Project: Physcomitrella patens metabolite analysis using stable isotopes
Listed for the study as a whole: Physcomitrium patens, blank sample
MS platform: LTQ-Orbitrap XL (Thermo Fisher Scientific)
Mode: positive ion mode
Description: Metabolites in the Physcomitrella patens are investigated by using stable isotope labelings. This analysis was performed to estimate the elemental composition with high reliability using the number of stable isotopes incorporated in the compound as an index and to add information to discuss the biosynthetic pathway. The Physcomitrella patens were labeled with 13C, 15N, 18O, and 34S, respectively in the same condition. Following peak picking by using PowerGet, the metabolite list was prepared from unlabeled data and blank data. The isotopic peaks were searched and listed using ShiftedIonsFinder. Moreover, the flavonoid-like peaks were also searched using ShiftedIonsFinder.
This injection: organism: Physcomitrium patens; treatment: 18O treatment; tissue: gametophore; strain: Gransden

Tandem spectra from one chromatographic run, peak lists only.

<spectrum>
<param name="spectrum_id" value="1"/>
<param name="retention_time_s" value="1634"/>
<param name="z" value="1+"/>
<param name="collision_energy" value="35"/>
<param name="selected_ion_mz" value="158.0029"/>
<moz>117.0169 107.0293</moz>
<h>100 25</h>
</spectrum>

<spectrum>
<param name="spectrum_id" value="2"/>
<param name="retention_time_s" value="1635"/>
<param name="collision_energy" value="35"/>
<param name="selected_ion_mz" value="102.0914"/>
<moz>81.5470 90.5265 60.1417 89.8958 74.1923 85.1886</moz>
<h>100 28 21 8 2 2</h>
</spectrum>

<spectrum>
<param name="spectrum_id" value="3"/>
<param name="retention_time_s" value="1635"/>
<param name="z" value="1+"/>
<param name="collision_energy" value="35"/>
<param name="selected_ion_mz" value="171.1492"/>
<moz>89.1037 72.1017 153.1507 130.1038 156.1481 143.0315 111.1026 100.9768 135.1203 129.1632</moz>
<h>100 15 5 3 2 2 1 1 1 1</h>
</spectrum>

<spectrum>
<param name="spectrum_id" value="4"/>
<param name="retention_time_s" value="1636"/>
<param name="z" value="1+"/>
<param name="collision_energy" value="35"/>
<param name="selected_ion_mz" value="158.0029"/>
<moz>116.9572 97.0096 107.0393 115.0068 118.0940 129.0251 139.1172 95.0326 114.1369 100.8934 138.0010 136.0265 141.0785 113.1252</moz>
<h>100 47 27 9 5 5 5 3 3 2 1 1 1 1</h>
</spectrum>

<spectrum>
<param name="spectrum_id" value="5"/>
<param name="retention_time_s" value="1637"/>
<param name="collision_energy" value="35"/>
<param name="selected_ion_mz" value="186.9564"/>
<moz>145.9221 115.0183 124.9774 142.9895 97.0370 129.0661 163.9689 88.0870 142.1663 169.1213 135.9025 138.0904</moz>
<h>100 29 24 24 15 10 9 3 2 2 2 1</h>
</spectrum>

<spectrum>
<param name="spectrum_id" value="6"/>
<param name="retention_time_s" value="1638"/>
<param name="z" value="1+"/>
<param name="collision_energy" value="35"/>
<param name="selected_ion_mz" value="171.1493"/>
<moz>153.0996 130.0064 156.1986 143.1792 73.0933 149.8546 135.1422 101.1265 162.0464 125.0956 127.0623 154.0954 108.8523 107.9510 141.0705 133.1545 89.9639 115.0469 123.1193 136.1080 98.9717 120.9914 164.0712 114.1524 139.1283 117.9863 117.0446</moz>
<h>100 87 31 29 27 20 14 13 9 8 7 7 7 7 6 6 6 6 4 3 2 2 2 2 1 1 1</h>
</spectrum>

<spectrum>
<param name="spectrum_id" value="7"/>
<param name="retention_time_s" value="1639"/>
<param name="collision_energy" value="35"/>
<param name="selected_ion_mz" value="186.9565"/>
<moz>145.9556 114.9748 142.8349 124.9759 97.0299 163.9316 129.0573 146.9414 169.1467 143.9953 88.0799 136.0022 126.1255 141.1686 137.9726 116.1298 170.1280</moz>
<h>100 26 25 24 19 9 8 5 5 3 2 2 2 2 2 1 1</h>
</spectrum>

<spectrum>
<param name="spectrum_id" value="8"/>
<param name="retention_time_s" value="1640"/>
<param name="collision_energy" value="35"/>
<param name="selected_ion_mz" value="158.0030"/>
<moz>117.0492 107.0222 114.0532</moz>
<h>100 25 1</h>
</spectrum>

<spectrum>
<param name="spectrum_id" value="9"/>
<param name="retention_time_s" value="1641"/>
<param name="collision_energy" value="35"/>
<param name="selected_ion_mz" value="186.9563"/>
<moz>145.9293 115.0005 124.9925 143.0263 97.0199 128.9486 163.9108 169.1361 142.0926 147.0192 144.0585 177.9511 135.9051 138.1108 126.1294 165.1184 159.0320 141.0689 115.9438 156.0543</moz>
<h>100 28 23 20 17 10 7 5 4 4 2 2 2 1 1 1 1 1 1 1</h>
</spectrum>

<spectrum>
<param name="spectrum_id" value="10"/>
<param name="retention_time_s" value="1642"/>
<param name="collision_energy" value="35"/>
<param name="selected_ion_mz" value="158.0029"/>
<moz>116.9929 107.1061 113.9591</moz>
<h>100 24 1</h>
</spectrum>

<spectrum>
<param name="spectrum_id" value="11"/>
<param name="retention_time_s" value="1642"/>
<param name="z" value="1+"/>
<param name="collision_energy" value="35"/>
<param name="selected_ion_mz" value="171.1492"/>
<moz>72.0892 153.1632 130.1470 143.0992 111.1411 141.0694 154.1745 113.0520 135.1813 156.1785 127.1611 83.0336 91.1147 139.1217 162.8725</moz>
<h>100 43 29 12 7 7 6 6 5 5 5 2 2 2 1</h>
</spectrum>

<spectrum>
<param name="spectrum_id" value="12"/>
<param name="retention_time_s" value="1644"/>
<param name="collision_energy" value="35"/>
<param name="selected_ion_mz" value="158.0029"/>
<moz>117.0520 97.0287 107.0579 115.0255 129.0580 118.1035 95.0898 116.1528 114.1004 113.1141 138.0747 101.0660 140.1255 141.1456</moz>
<h>100 47 25 8 5 4 3 3 2 2 2 1 1 1</h>
</spectrum>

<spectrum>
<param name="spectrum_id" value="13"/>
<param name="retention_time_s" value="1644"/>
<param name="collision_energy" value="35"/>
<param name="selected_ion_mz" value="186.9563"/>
<moz>145.9222 115.0401 124.9683 143.0492 97.0769 163.9413 129.0199 168.9602 88.0396 135.9939 138.1039 141.0652</moz>
<h>100 31 24 19 16 9 8 4 3 1 1 1</h>
</spectrum>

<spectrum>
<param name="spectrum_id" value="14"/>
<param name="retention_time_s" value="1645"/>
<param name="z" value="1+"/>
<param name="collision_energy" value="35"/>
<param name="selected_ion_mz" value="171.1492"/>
<moz>153.1566 130.1439 101.0315 153.9327 150.1164 115.1369 83.0635 135.1198 113.0910 161.8065 156.1736 141.0786 162.9226 148.1593 77.0186 144.0291 98.0424</moz>
<h>100 62 16 11 10 8 8 8 6 6 5 5 4 3 3 2 2</h>
</spectrum>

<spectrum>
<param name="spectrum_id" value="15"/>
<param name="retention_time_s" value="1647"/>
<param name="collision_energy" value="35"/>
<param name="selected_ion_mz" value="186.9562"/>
<moz>145.9487 114.9901 125.0758 142.9946 96.9939 129.0570 163.9948 169.1004 147.0384 88.0905 168.2045 144.1304 138.0744 141.0914 116.0965 126.1635 156.1841 159.1893 136.0274 165.0577 165.8648 101.0854</moz>
<h>100 30 22 22 15 9 8 6 4 4 3 2 2 2 2 2 1 1 1 1 1 1</h>
</spectrum>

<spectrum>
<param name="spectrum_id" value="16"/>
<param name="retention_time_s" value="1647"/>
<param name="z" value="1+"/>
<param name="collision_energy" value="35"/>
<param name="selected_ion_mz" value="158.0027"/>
<moz>117.0310 107.0022</moz>
<h>100 26</h>
</spectrum>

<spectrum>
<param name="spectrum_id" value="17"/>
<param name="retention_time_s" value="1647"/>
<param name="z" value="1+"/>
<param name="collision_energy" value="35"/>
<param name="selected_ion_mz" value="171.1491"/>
<moz>89.1247 153.1529 130.0894 143.0556 129.1036</moz>
<h>100 7 6 1 1</h>
</spectrum>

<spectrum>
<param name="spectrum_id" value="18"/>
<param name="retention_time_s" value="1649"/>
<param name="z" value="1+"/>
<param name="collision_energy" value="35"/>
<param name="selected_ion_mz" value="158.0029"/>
<moz>117.0478 107.0079 114.1366 130.1183</moz>
<h>100 25 1 1</h>
</spectrum>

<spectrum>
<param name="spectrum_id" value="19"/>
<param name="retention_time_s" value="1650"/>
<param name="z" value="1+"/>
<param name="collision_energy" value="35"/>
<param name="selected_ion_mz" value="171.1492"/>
<moz>72.0841 130.0975 142.9860 101.1213 154.1267 129.0034 135.0670 156.1525 149.9805 127.0687 93.0876 151.1250 112.9905 83.0112</moz>
<h>100 31 10 8 7 7 6 5 5 5 4 2 2 2</h>
</spectrum>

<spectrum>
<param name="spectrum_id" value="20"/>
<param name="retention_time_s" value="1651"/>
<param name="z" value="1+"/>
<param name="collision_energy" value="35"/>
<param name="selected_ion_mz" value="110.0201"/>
<moz>89.7107 98.3630</moz>
<h>100 19</h>
</spectrum>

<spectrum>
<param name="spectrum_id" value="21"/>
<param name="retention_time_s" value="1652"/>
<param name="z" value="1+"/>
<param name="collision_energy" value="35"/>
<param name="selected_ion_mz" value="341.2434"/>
<moz>323.1312 295.2422 305.1340</moz>
<h>100 4 3</h>
</spectrum>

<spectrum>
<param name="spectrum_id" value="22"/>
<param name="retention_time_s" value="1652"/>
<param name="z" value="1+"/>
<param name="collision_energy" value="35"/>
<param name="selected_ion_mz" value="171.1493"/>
<moz>130.0991 153.0554 143.1462 111.0220 125.1339 113.1275 151.0069 77.0613 154.0901 150.1361 107.1447 147.9659 110.0647 115.1224 159.0457 132.1654 158.1617 139.0668 133.0629 90.8876 117.0215 128.0779</moz>
<h>100 92 34 28 19 15 15 8 8 7 6 5 5 4 3 3 3 3 1 1 1 1</h>
</spectrum>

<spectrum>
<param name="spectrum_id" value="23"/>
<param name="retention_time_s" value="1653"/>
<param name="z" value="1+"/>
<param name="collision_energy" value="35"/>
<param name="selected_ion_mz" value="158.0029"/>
<moz>117.0317 107.0071 130.1212 114.1274</moz>
<h>100 26 1 1</h>
</spectrum>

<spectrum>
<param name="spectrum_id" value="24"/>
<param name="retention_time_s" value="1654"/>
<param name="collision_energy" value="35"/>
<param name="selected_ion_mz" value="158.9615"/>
<moz>97.0210 114.9657 128.9788 117.0263 118.0275 100.9862 107.1055 137.9820</moz>
<h>100 20 7 7 7 3 2 2</h>
</spectrum>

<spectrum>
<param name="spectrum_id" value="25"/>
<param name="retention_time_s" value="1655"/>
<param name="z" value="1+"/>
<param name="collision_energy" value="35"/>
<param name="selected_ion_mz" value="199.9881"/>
<moz>158.9628 74.1467 100.1902 176.8267 181.1006</moz>
<h>100 5 2 2 1</h>
</spectrum>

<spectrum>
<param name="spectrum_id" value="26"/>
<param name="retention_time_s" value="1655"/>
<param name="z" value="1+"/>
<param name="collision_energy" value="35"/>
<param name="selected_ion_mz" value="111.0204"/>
<moz>90.4698 99.4777 98.8293</moz>
<h>100 28 11</h>
</spectrum>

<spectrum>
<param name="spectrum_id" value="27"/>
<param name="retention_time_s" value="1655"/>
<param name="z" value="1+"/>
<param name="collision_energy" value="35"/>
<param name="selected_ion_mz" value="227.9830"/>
<moz>186.9180 209.1577 210.2355</moz>
<h>100 2 1</h>
</spectrum>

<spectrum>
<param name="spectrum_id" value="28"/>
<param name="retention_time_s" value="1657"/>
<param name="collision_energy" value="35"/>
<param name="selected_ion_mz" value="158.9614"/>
<moz>97.0341 114.9099 129.0113 118.0313 117.0210 100.9236 107.0943 138.0361</moz>
<h>100 20 8 7 7 4 2 2</h>
</spectrum>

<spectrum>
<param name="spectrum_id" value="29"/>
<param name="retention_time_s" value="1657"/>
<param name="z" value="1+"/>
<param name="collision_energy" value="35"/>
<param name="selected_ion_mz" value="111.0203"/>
<moz>98.8673 102.0712 96.9899</moz>
<h>100 2 2</h>
</spectrum>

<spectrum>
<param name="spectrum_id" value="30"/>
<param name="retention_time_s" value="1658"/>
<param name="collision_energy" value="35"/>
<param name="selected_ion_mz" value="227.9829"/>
<moz>186.9236 209.1912 210.2130 193.0383</moz>
<h>100 3 1 1</h>
</spectrum>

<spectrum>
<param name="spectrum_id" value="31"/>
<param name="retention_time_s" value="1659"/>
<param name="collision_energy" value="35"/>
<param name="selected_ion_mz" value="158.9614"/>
<moz>97.0459 114.9763 129.0557 116.9998 118.0057 101.0437 107.1195 138.0684 131.0958 141.0356</moz>
<h>100 18 9 8 8 3 2 2 2 1</h>
</spectrum>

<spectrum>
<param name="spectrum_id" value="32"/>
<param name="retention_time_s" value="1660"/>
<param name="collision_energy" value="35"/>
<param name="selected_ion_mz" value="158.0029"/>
<moz>116.9958 107.0919</moz>
<h>100 25</h>
</spectrum>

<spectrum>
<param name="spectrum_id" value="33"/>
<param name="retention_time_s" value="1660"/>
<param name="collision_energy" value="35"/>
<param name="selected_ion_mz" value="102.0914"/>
<moz>81.5844 90.3810 60.1373 74.2225 85.1669 99.1575</moz>
<h>100 31 26 4 2 1</h>
</spectrum>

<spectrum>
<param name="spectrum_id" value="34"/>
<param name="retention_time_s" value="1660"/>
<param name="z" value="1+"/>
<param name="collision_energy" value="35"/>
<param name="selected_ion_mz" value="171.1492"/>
<moz>89.1166 153.0396 130.0494 129.1137 143.0548 125.0916 150.1394</moz>
<h>100 6 4 1 1 1 1</h>
</spectrum>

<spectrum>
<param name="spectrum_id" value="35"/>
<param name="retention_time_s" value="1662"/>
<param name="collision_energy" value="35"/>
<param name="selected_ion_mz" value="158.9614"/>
<moz>97.0168 115.0709 129.0548 118.0005 117.0533 101.0910 107.0956 137.9815 141.0692 131.0611</moz>
<h>100 18 9 9 6 3 2 2 2 1</h>
</spectrum>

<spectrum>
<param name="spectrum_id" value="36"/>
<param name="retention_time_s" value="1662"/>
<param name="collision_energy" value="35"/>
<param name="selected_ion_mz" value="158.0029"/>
<moz>117.0393 107.0158 114.0997</moz>
<h>100 24 2</h>
</spectrum>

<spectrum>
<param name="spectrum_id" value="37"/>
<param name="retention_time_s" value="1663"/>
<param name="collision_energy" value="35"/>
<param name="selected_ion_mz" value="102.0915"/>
<moz>89.8620 85.1188 84.0698 87.0082</moz>
<h>100 63 26 2</h>
</spectrum>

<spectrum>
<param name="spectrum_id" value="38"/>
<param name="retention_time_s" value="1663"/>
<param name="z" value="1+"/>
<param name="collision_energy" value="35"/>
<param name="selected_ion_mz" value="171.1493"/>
<moz>89.1129 130.1100 142.9986 150.0158 162.0494 73.0753 125.1208 135.1111</moz>
<h>100 5 1 1 1 1 1 1</h>
</spectrum>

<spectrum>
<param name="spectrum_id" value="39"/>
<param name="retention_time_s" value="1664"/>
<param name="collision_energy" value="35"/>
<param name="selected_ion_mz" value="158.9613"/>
<moz>97.0205 114.9355 128.9520 118.0245 117.0669 101.0442 138.0553 141.0209 107.0818 112.9263</moz>
<h>100 20 10 9 7 4 2 2 1 1</h>
</spectrum>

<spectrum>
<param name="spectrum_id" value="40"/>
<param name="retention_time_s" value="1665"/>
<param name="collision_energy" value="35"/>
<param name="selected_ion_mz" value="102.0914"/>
<moz>99.0202 58.0884 91.0113</moz>
<h>100 11 7</h>
</spectrum>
